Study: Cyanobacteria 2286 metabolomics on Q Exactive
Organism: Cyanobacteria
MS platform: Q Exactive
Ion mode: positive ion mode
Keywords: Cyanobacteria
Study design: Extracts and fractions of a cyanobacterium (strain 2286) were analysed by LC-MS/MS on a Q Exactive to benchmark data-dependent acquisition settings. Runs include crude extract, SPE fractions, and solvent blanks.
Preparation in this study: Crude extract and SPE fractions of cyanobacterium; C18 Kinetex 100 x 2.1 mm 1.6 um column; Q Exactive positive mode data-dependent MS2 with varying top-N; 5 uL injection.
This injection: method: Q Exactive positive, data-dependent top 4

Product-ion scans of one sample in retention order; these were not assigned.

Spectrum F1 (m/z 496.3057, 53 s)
496.307 100
83.000 12
208.172 11
83.005 9
82.994 8

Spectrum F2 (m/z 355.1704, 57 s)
293.134 100
82.916 22
82.909 13
82.921 10
217.084 9
82.911 8
336.942 7
224.827 7
97.020 7

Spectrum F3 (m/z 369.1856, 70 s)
369.187 100
337.161 11
127.911 4
147.055 4
115.946 4
262.731 4
337.832 4
71.063 4

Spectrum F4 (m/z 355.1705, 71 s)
293.134 100
82.868 16
293.163 9
217.083 8
94.980 8
289.229 6
89.956 6
325.161 6
64.907 5

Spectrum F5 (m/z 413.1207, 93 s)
413.121 100
82.870 14
82.874 13
82.865 9
251.070 8
257.060 7
103.888 7
277.979 7
128.840 7
94.900 6
213.752 6

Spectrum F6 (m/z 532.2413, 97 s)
532.243 100
335.137 25
367.166 18
193.885 4
148.864 4
295.688 4

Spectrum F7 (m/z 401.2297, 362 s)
401.231 100
226.892 6
129.984 6
336.855 6
128.163 6
323.377 6
146.869 5
68.087 5

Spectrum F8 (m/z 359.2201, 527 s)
359.220 100
346.752 8
283.870 8
247.122 7
61.976 6
68.966 6
56.006 5

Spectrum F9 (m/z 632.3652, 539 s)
70.066 100
140.107 52
168.102 48
334.178 35
360.687 8
620.899 7
229.999 7
217.101 6
168.019 6
255.720 6

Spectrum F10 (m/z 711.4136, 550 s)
375.185 100
253.075 75
239.060 53
251.059 47
235.065 47
269.070 45
56.965 43
357.174 34
393.197 29
221.049 28
209.050 19
183.034 18
211.065 16
416.214 16
223.066 16
201.045 14
197.050 14
227.061 14
233.050 14
276.093 13
257.072 13
271.088 12
262.077 11
292.087 10
213.044 9
215.059 8
169.018 8
687.985 6

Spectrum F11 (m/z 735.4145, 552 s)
399.185 100
261.080 75
279.091 66
56.965 51
295.087 36
209.050 21
375.187 19
277.076 19
253.077 18
302.108 15
265.076 15
417.195 15
221.049 14
239.061 14
235.066 13
251.059 12
171.034 10
247.066 9
297.103 9
217.054 9
381.179 9
269.071 9
223.065 9
227.060 8
197.050 8
141.023 8
183.033 7
215.058 6

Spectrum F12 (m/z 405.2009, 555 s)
405.204 100
267.099 16
283.097 4
85.920 3
161.026 3
106.863 3

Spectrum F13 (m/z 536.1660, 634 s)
299.063 100
167.056 52
91.058 43
149.045 17
283.031 13
344.979 12
281.052 11
239.096 10
415.041 10
73.047 8
225.045 7
114.074 7
359.030 5
223.065 4
267.002 3
91.872 3
